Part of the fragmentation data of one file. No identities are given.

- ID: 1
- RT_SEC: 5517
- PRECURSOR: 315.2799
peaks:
'105.0703','16'
'107.0868','6'
'109.1007','10'
'117.0705','6'
'119.0837','11'
'119.0869','9'
'121.0888','7'
'123.0645','6'
'128.0613','5'
'131.0851','6'
'132.0893','13'
'133.1010','5'
'135.1180','6'
'141.0714','7'
'145.1008','6'
'147.1155','7'
'155.0838','7'
'157.0998','12'
'159.1163','11'
'159.1232','6'
'161.1326','9'
'173.1335','8'
'187.1471','6'
'188.1499','6'
'199.1080','6'
'211.1461','6'
'223.1360','6'
'263.1993','8'
'267.2133','7'
'269.2277','20'
'270.2302','5'
'281.1932','6'
'298.2525','6'
'306.2202','8'
'313.2657','6'
'315.2809','100'
//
